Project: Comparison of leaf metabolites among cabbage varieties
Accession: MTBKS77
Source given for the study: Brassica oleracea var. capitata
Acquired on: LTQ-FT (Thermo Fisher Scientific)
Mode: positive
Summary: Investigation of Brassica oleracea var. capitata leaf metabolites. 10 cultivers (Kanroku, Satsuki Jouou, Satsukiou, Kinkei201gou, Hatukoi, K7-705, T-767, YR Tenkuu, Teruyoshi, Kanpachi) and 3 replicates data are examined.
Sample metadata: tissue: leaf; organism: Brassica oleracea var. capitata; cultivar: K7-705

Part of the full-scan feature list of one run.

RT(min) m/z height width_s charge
4.71 819.919 8.0e3 40 -
4.76 309.995 5.2e4 7 -
4.76 307.994 4.1e4 7 1
4.76 265.954 4.0e4 7 -
4.76 610.261 3.0e4 31 1
4.76 610.274 2.7e4 26 -
4.76 235.176 2.2e4 9 -
4.76 310.003 1.5e4 9 -
4.76 311.992 1.5e4 11 -
4.76 610.306 1.3e4 9 -
4.76 1120.731 1.1e4 20 -
4.76 1495.738 8.6e3 11 -
4.92 236.182 8.9e3 16 -
4.94 267.951 5.9e4 8 -
4.94 609.238 4.9e4 8 -
4.94 540.613 4.7e4 8 -
4.94 810.339 3.7e4 8 2
4.94 1360.767 3.1e4 8 2
4.94 312.998 3.1e4 8 -
4.94 834.411 2.0e4 11 1
4.94 311.999 1.9e4 11 -
4.94 1116.059 1.4e4 9 -
4.94 657.267 1.3e4 9 -
4.94 1102.634 1.3e4 11 -
4.94 309.986 1.1e4 9 -
4.94 1361.714 9.2e3 15 -
4.94 309.008 8.9e3 8 -
4.94 608.267 8.3e3 112 -
5.08 267.951 1.3e4 9 -
5.33 376.038 5.5e4 10 -
5.33 378.035 4.6e4 10 -
5.33 311.001 3.4e4 30 -
5.39 309.004 3.4e4 16 -
5.39 265.954 2.6e4 20 1
5.46 376.038 5.1e4 7 -
5.46 312.998 1.1e4 8 -
5.55 311.001 3.0e4 11 -
5.60 312.998 1.2e4 10 -
5.73 380.032 1.3e4 13 -
5.76 378.035 4.4e4 23 -
5.79 311.995 5.9e4 31 1
5.79 376.038 5.0e4 19 -
5.79 267.951 2.2e4 54 -
5.79 265.954 2.1e4 22 -
5.82 609.269 3.5e4 41 -
5.98 309.004 3.3e4 24 -
5.98 265.954 1.9e4 13 -
5.98 312.998 9.3e3 11 -
6.03 265.954 1.4e4 10 -
6.08 311.995 4.5e4 6 -
6.14 380.031 1.9e4 15 -
6.20 667.229 4.5e4 6 -
6.20 520.181 3.2e4 10 -
6.20 519.161 1.4e4 10 -
6.22 204.087 5.7e4 10 -
6.22 385.145 2.4e4 9 -
6.22 258.110 2.1e4 9 -
6.25 556.167 4.9e4 9 -
6.25 727.225 3.5e4 9 -
6.25 540.612 1.3e4 17 -
6.27 385.109 3.0e4 9 -
6.27 249.206 2.6e4 9 -
6.27 147.076 2.0e4 17 -
6.27 361.134 1.7e4 20 -
6.27 441.099 1.4e4 7 -
6.32 380.032 5.3e4 12 1
6.32 376.028 2.7e4 10 -
6.34 361.153 5.0e4 12 -
6.34 476.160 3.2e4 17 -
6.34 223.553 1.3e4 16 -
6.37 836.270 5.1e4 9 -
6.37 446.186 3.8e4 12 -
6.40 1065.312 5.7e4 14 -
6.40 276.117 5.2e4 9 -
6.40 1387.499 3.7e4 9 -
6.40 783.216 3.3e4 19 -
6.40 364.269 3.3e4 7 -
6.40 723.162 2.1e4 19 -
6.40 475.177 2.0e4 26 -
6.40 704.271 1.8e4 12 -
6.40 522.185 1.6e4 17 -
6.40 738.151 1.4e4 12 -
6.40 702.294 1.3e4 14 -
6.42 458.181 5.0e4 7 -
6.42 543.132 4.9e4 14 -
6.42 1027.354 4.2e4 8 -
6.42 702.234 4.0e4 16 1
6.42 157.097 3.9e4 7 -
6.42 523.187 2.7e4 18 -
6.42 236.184 2.1e4 17 -
6.42 685.209 2.0e4 9 -
6.42 503.201 1.9e4 6 -
6.42 157.097 1.2e4 11 -
6.42 147.076 1.1e4 15 -
6.47 505.176 5.3e4 11 -
6.47 684.255 4.1e4 11 -
6.47 490.170 2.9e4 14 -
6.47 832.293 2.8e4 9 -
6.47 490.161 2.7e4 12 -
6.47 702.282 2.5e4 14 -
6.47 1026.370 2.1e4 9 -
6.50 264.070 6.0e4 17 1
6.50 489.192 5.1e4 19 1
6.50 1045.385 4.9e4 16 1
6.50 1386.497 4.3e4 12 -
6.50 379.038 3.2e4 21 -
6.50 705.185 2.4e4 8 -
6.50 864.301 2.0e4 17 -
6.50 1188.424 1.9e4 7 -
6.50 723.213 1.4e4 20 -
6.50 1044.311 1.3e4 9 -
6.52 264.066 4.7e4 14 -
6.52 377.041 3.8e4 24 -
6.52 707.221 3.2e4 17 -
6.52 360.157 3.0e4 14 -
6.52 222.097 2.8e4 8 -
6.52 432.171 2.6e4 16 -
6.52 1066.315 2.2e4 12 -
6.55 606.187 4.9e4 12 -
6.55 666.175 4.0e4 6 -
6.55 264.073 3.6e4 11 -
6.55 365.105 2.2e4 25 -
6.55 723.182 1.8e4 17 -
6.55 335.068 1.3e4 12 -
6.58 335.061 3.9e4 8 -
6.58 644.143 3.4e4 8 -
6.58 335.056 2.8e4 7 -
6.58 266.232 2.6e4 10 -
6.58 308.000 1.6e4 20 -
6.58 379.029 8.6e3 22 -
6.60 476.161 2.3e4 12 -
6.60 302.027 1.5e4 6 -
6.63 543.132 4.0e4 9 -
6.63 249.206 3.4e4 11 -
6.66 563.175 1.6e4 11 -
6.66 377.032 9.5e3 15 -
6.70 625.275 2.0e4 18 -
6.70 294.264 1.4e4 17 -
6.70 309.997 1.1e4 15 -
6.73 242.076 4.5e4 5 -
6.73 242.089 2.2e4 12 -
6.73 411.071 1.5e4 10 -
6.73 610.211 8.7e3 10 -
6.75 263.014 4.9e4 12 1
6.75 225.060 4.5e4 12 -
6.75 1139.652 4.0e4 20 1
6.75 263.012 3.1e4 14 -
6.75 571.234 2.9e4 6 -
6.75 270.118 1.9e4 6 -
6.75 376.090 1.8e4 15 -
6.75 487.069 1.7e4 12 -
6.75 455.061 1.6e4 6 -
6.75 429.081 1.5e4 11 -
6.75 207.159 9.8e3 15 -
6.78 242.077 4.1e4 11 -
6.78 242.085 3.3e4 14 -
6.78 242.083 2.9e4 12 -
6.78 1119.725 2.9e4 18 -
6.78 236.184 2.8e4 12 -
6.78 540.946 2.5e4 11 -
6.78 810.900 2.0e4 17 -
6.78 811.917 2.0e4 17 -
6.78 473.071 1.1e4 8 -
6.81 198.185 9.8e3 25 -
6.81 469.354 8.1e3 8 -
6.83 266.232 3.2e4 12 -
6.88 348.070 4.7e4 7 -
6.88 366.283 3.6e4 8 -
6.88 249.206 2.9e4 17 -
6.93 223.552 2.3e4 21 -
6.95 323.068 4.2e4 7 -
7.01 377.041 5.3e4 36 -
7.01 378.026 4.4e4 70 -
7.04 377.032 1.2e4 49 -
7.07 360.149 4.5e4 10 -
7.07 266.232 2.4e4 8 -
7.07 1101.619 1.3e4 72 -
7.10 249.206 3.6e4 33 -
7.10 325.112 2.3e4 12 -
7.10 294.264 1.4e4 12 -
7.10 1101.737 1.1e4 15 -
7.15 235.176 3.2e4 134 -
7.18 540.611 2.2e4 27 -
7.18 379.030 9.7e3 47 -
7.21 810.900 3.1e4 54 -
7.21 266.232 2.8e4 10 -
7.21 473.071 2.2e4 13 -
7.21 309.997 8.9e3 9 -
7.24 236.184 3.6e4 22 -
7.30 1139.649 3.1e4 34 -
7.30 376.042 2.6e4 152 -
7.30 1123.677 2.0e4 47 1
7.30 612.207 1.9e4 29 -
7.38 235.179 5.0e4 157 -
7.38 325.113 2.3e4 14 -
7.38 147.076 1.4e4 22 -
7.38 294.263 1.2e4 12 -
7.38 223.553 1.1e4 33 -
7.38 610.295 9.0e3 32 -
7.38 360.141 8.3e3 55 -
7.41 379.038 4.6e4 189 -
7.41 242.087 2.2e4 21 -
7.41 224.185 1.2e4 12 -
7.41 810.437 1.0e4 33 2
7.41 198.097 9.2e3 27 -
7.44 540.612 3.7e4 20 3
7.44 397.055 1.3e4 25 -
7.47 380.022 1.6e4 71 -
7.47 1102.621 9.4e3 54 -
7.50 360.150 5.3e4 57 -
7.50 150.058 1.5e4 6 -
7.50 339.050 8.7e3 26 -
7.53 266.232 4.9e4 55 -
7.53 381.035 1.3e4 7 -
7.53 150.058 1.3e4 12 -
7.56 230.990 2.7e4 8 -
7.56 811.400 2.0e4 18 -
7.61 242.087 1.9e4 14 -
7.61 391.284 1.2e4 22 -
7.61 1118.646 1.1e4 45 -
7.61 159.113 1.0e4 15 -
7.61 223.557 8.3e3 22 -
7.61 266.227 8.0e3 63 -
7.64 381.035 1.8e4 23 -
7.64 361.153 1.3e4 14 -
7.64 818.913 1.2e4 27 -
7.67 378.039 2.9e4 295 -
7.67 427.017 1.6e4 28 -
7.70 230.990 3.4e4 32 -
7.70 402.087 2.6e4 9 -
7.70 437.972 2.6e4 9 -
7.70 906.427 1.9e4 50 1
7.70 552.176 1.4e4 34 -
7.70 619.044 1.2e4 32 -
7.72 610.273 1.4e4 105 -
7.72 601.045 9.6e3 28 -
7.75 589.082 1.4e4 23 -
7.75 294.263 9.4e3 52 -
7.78 210.059 2.0e4 35 -
7.78 198.185 9.7e3 11 -
7.82 249.206 2.7e4 80 -
7.82 438.980 2.3e4 40 -
7.82 618.036 1.3e4 23 -
7.85 402.087 3.6e4 26 -
7.85 437.972 2.6e4 23 -
7.85 210.058 1.7e4 33 -
7.85 906.930 1.5e4 46 -
7.88 391.284 1.4e4 62 -
7.91 195.087 9.4e3 36 -
7.94 210.062 1.3e4 35 -
7.94 207.159 8.1e3 26 -
7.97 242.087 1.1e4 37 -
7.97 159.113 1.0e4 18 -
8.07 324.207 1.3e4 27 -
8.07 1104.706 8.1e3 12 -
8.10 551.852 1.0e4 41 -
8.13 381.035 1.7e4 15 -
8.13 308.000 1.1e4 46 -
8.13 310.113 9.2e3 41 -
8.16 380.037 8.6e3 35 -
8.19 210.061 5.8e4 20 -
8.19 540.946 2.0e4 59 3
8.19 437.972 1.7e4 22 -
8.19 159.112 1.1e4 27 -
8.19 234.061 8.7e3 15 -
8.22 351.013 1.5e4 30 -
8.27 159.113 1.3e4 13 -
8.33 360.150 2.4e4 17 -
8.33 309.997 9.9e3 126 -
8.36 198.185 1.3e4 30 -
8.39 379.967 8.5e3 24 -
8.42 224.185 1.4e4 21 -
8.42 159.113 1.2e4 14 -
8.55 324.206 1.1e4 10 -
8.58 159.113 1.7e4 24 -
8.58 381.035 1.6e4 16 -
8.58 198.185 1.1e4 22 -
8.58 811.879 9.1e3 24 -
8.62 612.207 2.1e4 111 -
8.65 360.150 1.4e4 25 -
8.65 308.000 1.0e4 21 -
8.65 379.044 8.1e3 50 -
8.68 235.182 2.0e4 11 1
8.68 198.185 1.3e4 38 -
8.73 380.037 8.4e3 21 -
8.76 382.029 1.2e4 14 -
8.76 607.264 9.5e3 45 -
8.83 210.061 2.6e4 44 -
8.89 382.029 1.1e4 15 -
8.92 469.353 2.6e4 42 -
8.97 540.612 2.7e4 41 3
8.97 551.853 1.5e4 149 -
8.97 324.207 1.2e4 25 -
8.97 819.414 7.9e3 35 -
9.01 380.039 7.8e3 33 -
9.04 249.206 2.3e4 32 -
9.10 195.087 7.9e3 81 -
9.13 171.076 9.0e3 11 -
9.17 266.233 3.8e4 11 -
9.17 376.042 2.2e4 22 -
9.17 224.185 1.5e4 44 -
9.17 610.274 1.4e4 34 -
9.17 391.284 1.3e4 22 -
9.31 1123.676 1.5e4 101 -
9.35 324.206 1.1e4 17 -
9.38 551.351 2.3e4 94 -
9.38 381.035 1.4e4 13 1
9.43 210.061 1.6e4 35 -
9.43 308.000 9.8e3 29 -
9.46 198.185 1.3e4 36 -
9.52 470.357 1.5e4 67 -
9.52 541.281 8.0e3 57 -
9.56 391.284 1.2e4 30 -
9.59 1146.752 1.3e4 85 1
9.59 359.749 8.6e3 33 -
9.67 610.211 1.3e4 121 -
9.70 811.903 1.0e4 32 -
9.80 753.065 9.6e3 42 -
9.80 1121.732 7.7e3 45 -
9.83 812.418 7.8e3 72 -
9.88 469.353 3.1e4 56 -
9.88 198.185 1.0e4 27 -
9.95 818.412 1.5e4 130 -
9.95 224.185 1.3e4 25 -
9.98 380.037 8.2e3 35 -
10.01 195.088 7.9e3 21 -
10.05 223.557 1.8e4 8 -
10.05 1495.734 1.3e4 106 -
10.05 1124.679 9.0e3 133 -
10.12 391.284 1.0e4 18 -
10.15 437.971 2.3e4 5 -
10.18 294.264 1.0e4 45 -
10.21 438.980 4.3e4 7 -
10.21 210.057 3.7e4 13 -
10.21 402.083 1.7e4 18 -
10.21 230.990 1.6e4 7 -
10.21 647.026 8.2e3 11 -
10.23 210.059 4.3e4 14 1
10.23 601.046 2.8e4 12 -
10.23 236.184 2.8e4 22 -
10.23 500.048 1.6e4 7 -
10.23 631.007 1.5e4 9 -
10.23 324.207 1.3e4 41 -
10.23 594.114 1.3e4 9 -
10.23 618.072 1.1e4 14 -
10.23 308.000 1.1e4 32 -
10.23 437.960 9.3e3 14 -
10.26 210.062 2.6e4 12 -
10.26 234.061 2.3e4 12 -
10.26 906.428 2.2e4 18 2
10.26 599.057 1.8e4 11 -
10.26 786.142 1.3e4 9 -
10.26 427.030 9.8e3 12 -
10.29 379.038 3.6e4 14 -
10.29 409.008 1.7e4 14 -
10.29 619.056 1.5e4 12 -
10.29 382.029 1.4e4 64 -
10.29 198.185 1.3e4 19 -
10.29 420.020 1.1e4 8 -
10.29 224.185 1.1e4 16 -
10.33 801.307 1.1e4 12 -
10.33 610.296 8.6e3 19 -
10.36 381.035 1.9e4 62 -
10.36 281.008 9.4e3 15 -
10.39 541.280 1.0e4 32 -
10.39 309.997 1.0e4 42 -
10.44 249.206 1.8e4 39 -
10.51 308.000 1.3e4 36 -
10.51 382.029 9.9e3 8 -
10.51 812.420 8.9e3 30 -
10.55 379.038 3.9e4 37 -
10.62 391.284 1.5e4 31 -
10.65 381.035 1.3e4 9 -
10.73 171.076 8.9e3 9 -
10.77 377.041 5.2e4 153 -
10.77 266.232 3.9e4 108 -
10.80 259.092 1.4e4 6 -
10.83 171.076 2.1e4 12 -
10.83 224.185 1.3e4 28 -
10.83 391.284 1.3e4 16 -
10.86 332.134 2.7e4 14 -
10.86 236.184 2.3e4 12 -
10.86 381.035 1.8e4 12 -
10.86 818.913 1.6e4 79 2
10.86 198.185 1.1e4 35 -
10.93 810.436 1.3e4 107 -
10.93 268.061 9.1e3 35 -
10.97 266.233 3.1e4 12 -
10.97 834.406 8.7e3 30 -
11.04 469.353 4.0e4 82 1
11.04 381.035 1.6e4 11 -
11.04 268.061 1.2e4 10 -
11.04 1147.756 9.3e3 78 -
11.04 198.185 9.0e3 12 -
11.11 391.284 1.3e4 48 -
11.14 379.038 3.5e4 45 -
11.14 381.035 1.4e4 42 -
11.14 811.905 1.0e4 30 -
11.17 236.184 3.1e4 76 -
11.17 294.264 8.6e3 46 -
